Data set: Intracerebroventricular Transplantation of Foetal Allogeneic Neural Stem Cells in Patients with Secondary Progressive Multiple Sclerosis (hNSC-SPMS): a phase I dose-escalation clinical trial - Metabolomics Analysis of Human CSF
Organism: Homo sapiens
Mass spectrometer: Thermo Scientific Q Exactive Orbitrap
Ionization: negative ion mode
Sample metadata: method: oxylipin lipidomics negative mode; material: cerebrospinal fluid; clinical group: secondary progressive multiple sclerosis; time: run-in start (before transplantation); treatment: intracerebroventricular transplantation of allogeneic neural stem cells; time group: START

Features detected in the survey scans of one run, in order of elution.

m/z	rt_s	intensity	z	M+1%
613.542	336	2.1e4	-	-
383.102	336	3.7e4	-	-
505.922	337	3.1e5	-	-
565.164	337	3.0e5	1	46
303.233	337	1.7e5	-	-
654.091	337	1.2e5	-	-
253.217	337	1.2e5	-	-
120.960	337	7.7e4	-	-
121.057	337	4.6e4	-	-
301.023	337	3.1e5	-	-
281.016	337	2.7e5	-	-
639.128	337	2.6e5	-	-
393.071	337	2.2e5	-	-
208.976	337	2.1e5	-	-
460.845	337	2.0e5	-	-
537.133	337	1.9e5	-	-
120.825	337	1.9e5	-	-
115.405	337	1.8e5	-	-
529.104	337	1.6e5	-	-
301.006	337	1.6e5	-	-
323.221	337	1.4e5	-	-
550.131	337	1.4e5	-	-
338.989	337	1.2e5	-	-
419.052	337	1.2e5	-	-
555.097	337	1.1e5	-	-
641.125	337	1.1e5	-	-
560.148	337	1.0e5	-	-
302.985	337	9.3e4	-	-
355.035	337	8.8e4	-	-
120.942	337	8.5e4	-	-
281.249	337	8.1e4	-	-
685.172	338	2.9e5	-	-
339.002	338	2.8e5	-	-
431.123	338	2.2e5	-	-
461.394	338	2.2e5	-	-
375.059	338	1.7e5	-	-
643.086	338	1.3e5	-	-
450.043	338	1.0e5	-	-
653.088	338	8.8e4	-	-
145.049	338	7.8e4	-	-
633.057	338	2.2e5	-	-
635.055	338	1.8e5	-	-
462.396	338	1.4e5	-	-
240.064	338	1.2e5	-	-
460.830	338	1.1e5	-	-
101.932	338	5.9e4	-	-
579.180	338	1.1e5	-	-
530.136	338	1.0e5	-	-
491.090	339	1.1e5	-	-
538.131	339	9.8e4	-	-
377.003	339	8.6e4	-	-
568.088	339	2.2e5	-	-
449.044	339	2.1e5	-	-
549.131	339	1.9e5	-	-
554.145	339	1.3e5	-	-
134.893	339	1.1e5	-	-
451.040	339	6.4e4	-	-
191.019	340	5.7e4	-	-
725.087	340	2.0e5	1	69
707.077	341	2.0e5	-	-
509.010	341	1.3e5	1	35
734.097	341	1.0e5	-	-
490.998	341	7.5e4	-	-
367.264	341	7.1e4	-	-
103.039	341	6.2e4	-	-
150.988	341	6.0e4	-	-
313.656	341	2.7e5	1	24
312.499	341	2.7e5	-	-
315.058	341	2.4e5	1	27
164.818	341	2.3e5	-	-
672.146	341	1.8e5	1	57
136.047	341	1.5e5	-	-
167.019	341	1.5e5	-	-
709.076	341	1.3e5	1	58
210.066	341	1.0e5	-	-
239.445	341	8.0e4	-	-
238.673	341	7.9e4	-	-
223.374	341	7.4e4	-	-
169.034	341	6.8e4	-	-
301.041	341	6.8e4	-	-
653.405	341	6.5e4	-	-
222.679	341	6.3e4	-	-
656.910	341	5.6e4	-	-
243.053	341	5.6e4	-	-
118.961	341	4.1e4	-	-
311.202	341	3.5e4	-	-
699.187	341	2.7e5	1	60
433.103	341	2.6e5	1	31
300.043	341	2.3e5	-	-
285.065	341	1.6e5	-	-
211.046	341	1.0e5	-	-
241.039	341	7.6e4	-	-
265.148	341	6.7e4	-	-
133.068	341	6.6e4	-	-
583.028	341	6.3e4	-	-
422.191	341	4.3e4	-	-
159.978	341	3.5e4	-	-
581.050	342	1.5e5	1	47
225.007	342	1.5e5	-	-
357.014	342	1.2e5	-	-
283.086	342	8.4e4	-	-
499.365	342	7.8e4	-	-
378.276	342	7.0e4	-	-
685.170	342	6.1e4	-	-
227.022	342	6.0e4	-	-
361.080	342	5.8e4	-	-
358.993	342	5.7e4	-	-
375.025	342	5.2e4	-	-
432.032	342	5.0e4	-	-
101.932	342	5.0e4	-	-
750.079	342	4.8e4	-	-
145.050	342	3.3e4	-	-
745.117	342	8.6e4	-	-
152.005	342	4.1e4	-	-
697.170	342	4.9e4	-	-
312.506	343	8.8e4	-	-
746.120	343	7.9e4	1	53
164.821	343	7.7e4	-	-
156.894	343	2.7e4	-	-
566.164	343	2.8e4	-	-
131.070	343	2.1e4	-	-
785.055	343	1.2e5	1	64
431.033	343	1.1e5	-	-
739.103	343	3.0e4	-	-
449.061	343	2.2e4	-	-
521.137	344	1.8e5	1	36
613.076	344	1.3e5	1	60
523.062	344	2.7e4	-	-
751.076	344	3.0e4	-	-
659.027	344	2.3e5	1	51
795.148	344	2.1e5	1	71
749.078	344	4.3e4	-	-
641.015	344	4.2e4	-	-
789.050	344	3.1e4	-	-
544.153	344	2.3e4	-	-
134.035	345	1.1e5	-	-
669.121	345	1.1e5	1	54
734.066	345	9.9e4	-	-
212.129	345	2.0e4	-	-
107.024	346	1.4e5	-	-
597.080	346	1.0e5	-	-
599.080	346	3.7e4	-	-
701.166	346	2.6e5	1	61
696.147	346	2.0e5	1	67
423.009	346	1.7e5	1	27
589.070	346	1.4e5	1	29
695.166	346	1.2e5	-	-
465.056	346	1.2e5	1	33
771.116	346	1.0e5	1	77
710.166	346	7.6e4	-	-
715.182	346	5.7e4	1	39
477.344	346	3.7e4	-	-
274.972	346	3.6e4	-	-
350.970	346	3.4e4	-	-
393.017	346	3.0e4	-	-
687.115	346	2.1e4	-	-
419.051	346	3.0e5	1	30
347.011	346	1.2e5	1	20
539.093	346	1.2e5	1	46
699.149	346	1.1e5	1	54
304.964	346	1.0e5	-	-
681.151	346	7.2e4	1	56
712.165	346	5.1e4	1	52
389.059	346	4.8e4	-	-
453.038	346	3.5e4	-	-
433.012	346	2.3e4	-	-
689.148	346	2.1e4	-	-
538.096	347	9.7e4	-	-
301.006	347	4.0e4	-	-
680.155	347	3.9e4	-	-
415.092	347	3.9e4	-	-
232.924	347	3.7e4	-	-
572.112	347	2.9e4	-	-
124.050	347	2.5e4	-	-
100.998	347	2.2e4	-	-
725.178	347	2.1e4	-	-
720.150	347	2.6e5	-	-
643.106	347	1.4e5	1	38
652.105	347	1.4e5	-	-
677.127	347	9.1e4	-	-
774.206	347	6.9e4	1	49
137.026	347	6.6e4	-	-
711.166	347	6.4e4	-	-
463.096	347	6.3e4	-	-
573.110	347	5.8e4	-	-
703.143	347	5.7e4	-	-
735.064	347	5.4e4	1	51
571.112	347	4.3e4	-	-
574.110	347	4.2e4	-	-
414.997	347	3.8e4	-	-
343.053	347	3.3e4	-	-
425.006	347	3.1e4	-	-
739.192	347	2.9e4	-	-
128.034	347	2.9e4	-	-
138.018	347	2.3e4	-	-
184.097	347	2.1e4	-	-
719.150	347	3.1e5	-	-
721.148	347	2.5e5	1	59
224.031	347	2.4e5	-	-
165.261	347	1.6e5	-	-
746.168	347	7.9e4	-	-
210.066	347	7.4e4	-	-
522.321	347	6.7e4	1	49
242.061	347	5.3e4	-	-
136.047	347	3.8e4	-	-
702.074	347	2.6e4	-	-
490.996	347	1.7e5	1	44
164.818	347	1.5e5	-	-
167.019	347	8.5e4	-	-
519.838	347	6.7e4	1	51
323.220	347	5.6e4	-	-
773.205	347	5.0e4	-	-
211.046	347	4.6e4	-	-
642.016	347	3.4e4	-	-
115.014	347	3.3e4	-	-
379.269	347	3.1e4	-	-
587.508	347	2.7e4	-	-
762.131	347	2.6e4	-	-
134.024	347	2.6e4	-	-
642.108	348	2.3e5	-	-
734.096	348	1.9e5	1	56
756.115	348	8.5e4	-	-
757.116	348	7.5e4	1	62
599.060	348	5.4e4	1	58
755.133	348	4.4e4	-	-
255.233	348	1.8e5	1	16
357.014	348	1.0e5	-	-
403.307	348	5.7e4	-	-
741.118	348	2.5e4	-	-
447.064	348	1.0e5	1	35
283.264	348	5.7e4	-	-
281.249	348	3.6e4	-	-
685.152	349	1.3e5	1	52
732.123	349	3.3e4	-	-
797.127	350	2.0e5	1	57
667.142	350	1.8e5	1	50
793.169	350	1.7e5	-	-
794.170	350	1.4e5	-	-
283.086	350	8.2e4	-	-
722.128	350	6.9e4	-	-
721.126	350	6.7e4	-	-
243.053	350	5.7e4	-	-
723.125	350	5.2e4	1	59
206.996	350	4.8e4	-	-
625.149	350	2.3e5	1	52
715.126	350	2.2e5	1	60
579.070	350	1.7e5	1	51
795.167	350	1.5e5	1	52
761.151	350	1.4e5	-	-
762.152	350	1.1e5	1	77
655.067	350	9.8e4	-	-
581.105	350	6.9e4	-	-
565.017	350	4.0e4	-	-
656.067	350	6.7e4	-	-
223.375	350	6.2e4	-	-
239.445	350	5.3e4	-	-
657.067	350	5.1e4	-	-
657.159	351	2.0e5	-	-
227.104	351	2.2e4	-	-
713.055	351	4.0e4	-	-
735.064	351	3.8e4	-	-
653.087	352	2.3e5	1	63
749.135	352	1.2e5	-	-
171.030	352	3.0e4	-	-
779.116	353	1.3e5	1	77
283.264	353	1.0e5	-	-
658.159	353	7.8e4	-	-
773.206	353	5.7e4	1	70
719.150	354	1.8e5	1	67
655.087	354	1.0e5	1	48
752.195	354	8.8e4	1	67
767.209	354	4.7e4	-	-
750.134	354	3.3e4	-	-
768.188	354	2.2e4	-	-
567.089	354	2.9e5	1	37
224.031	354	1.1e5	-	-
240.064	354	6.7e4	-	-
563.130	354	5.9e4	-	-
766.209	354	3.9e4	-	-
713.147	354	3.8e4	-	-
193.072	354	2.7e4	-	-
659.158	355	3.4e4	-	-
669.142	355	3.1e4	-	-
223.120	355	2.5e4	-	-
126.018	355	2.5e4	-	-
397.332	355	2.5e4	-	-
189.041	355	2.2e4	-	-
449.313	355	4.1e4	-	-
226.108	356	2.3e4	-	-
129.032	357	3.8e4	-	-
191.057	357	2.5e4	-	-
253.120	357	2.2e4	-	-
219.077	357	2.1e4	-	-
425.364	357	3.4e4	-	-
741.517	357	2.5e4	-	-
767.533	358	3.5e4	-	-
491.360	358	6.4e4	-	-
563.468	358	4.2e4	-	-
224.104	358	2.1e4	-	-
497.093	359	3.5e4	-	-
781.548	359	4.6e4	-	-
285.065	359	2.2e4	-	-
795.563	359	5.2e4	-	-
473.400	359	3.9e4	-	-
769.548	359	3.7e4	-	-
170.118	360	2.5e4	-	-
265.156	360	2.1e4	-	-
258.125	361	2.1e4	-	-
155.090	362	2.0e4	-	-
208.097	362	2.1e4	-	-
229.073	362	2.4e4	-	-
215.057	362	2.3e4	-	-
141.030	362	2.2e4	-	-
618.478	363	6.0e4	1	43
211.073	364	2.6e4	-	-
248.104	364	2.3e4	-	-
120.008	364	2.0e4	-	-
265.156	364	2.2e4	-	-
163.070	364	2.2e4	-	-
214.108	364	2.2e4	-	-
254.105	365	2.2e4	-	-
225.088	365	2.1e4	-	-
272.151	366	2.7e4	-	-
127.039	366	2.3e4	-	-
162.019	367	2.4e4	-	-
214.062	367	2.4e4	-	-
256.130	367	2.2e4	-	-
270.154	367	2.1e4	-	-
225.160	367	2.3e4	-	-
112.075	367	2.2e4	-	-
171.102	367	2.1e4	-	-
108.008	367	2.1e4	-	-
224.104	367	2.5e4	-	-
205.061	367	2.4e4	-	-
113.023	367	2.3e4	-	-
114.074	367	2.2e4	-	-
263.151	368	2.5e4	-	-
142.015	368	2.3e4	-	-
180.056	369	2.2e4	-	-
159.040	369	2.8e4	-	-
154.028	369	2.5e4	-	-
159.019	369	2.4e4	-	-
202.108	369	2.2e4	-	-
308.162	369	2.1e4	-	-
267.135	369	2.0e4	-	-
163.070	369	2.6e4	-	-
224.129	369	2.4e4	-	-
120.008	369	2.1e4	-	-
226.098	370	2.3e4	-	-
151.061	370	3.2e4	-	-
223.120	370	3.1e4	-	-
196.109	370	2.7e4	-	-
233.129	370	2.4e4	-	-
202.073	371	2.3e4	-	-
132.032	371	2.1e4	-	-
233.093	371	2.1e4	-	-
208.097	371	2.4e4	-	-
122.011	371	2.6e4	-	-
214.108	371	2.5e4	-	-
256.130	371	2.3e4	-	-
184.087	371	2.1e4	-	-
168.019	371	2.1e4	-	-
248.104	372	2.3e4	-	-
171.043	372	2.3e4	-	-
201.066	372	2.3e4	-	-
228.078	372	2.2e4	-	-
140.045	373	3.5e4	-	-
200.046	373	2.5e4	-	-
213.124	373	2.5e4	-	-
198.042	373	2.4e4	-	-
127.039	373	2.2e4	-	-
267.135	373	2.2e4	-	-
119.043	373	2.4e4	-	-
161.054	373	2.4e4	-	-
258.125	373	2.2e4	-	-
251.140	374	2.7e4	-	-
201.103	374	2.5e4	-	-
155.090	374	2.2e4	-	-
226.119	374	2.4e4	-	-
185.071	375	2.7e4	-	-
148.059	375	2.1e4	-	-
142.015	375	2.1e4	-	-
160.062	376	2.6e4	-	-
253.119	376	2.5e4	-	-
120.027	376	2.4e4	-	-
172.038	376	2.4e4	-	-
174.041	376	2.2e4	-	-
196.051	378	2.2e4	-	-
136.076	378	2.1e4	-	-
157.086	378	2.3e4	-	-
112.075	378	2.2e4	-	-
256.130	378	2.1e4	-	-
122.011	378	2.2e4	-	-
223.376	379	2.2e4	-	-
225.089	379	2.1e4	-	-
222.078	379	2.3e4	-	-
146.046	379	2.2e4	-	-
155.090	379	2.1e4	-	-
114.074	380	2.0e4	-	-
239.103	380	2.0e4	-	-
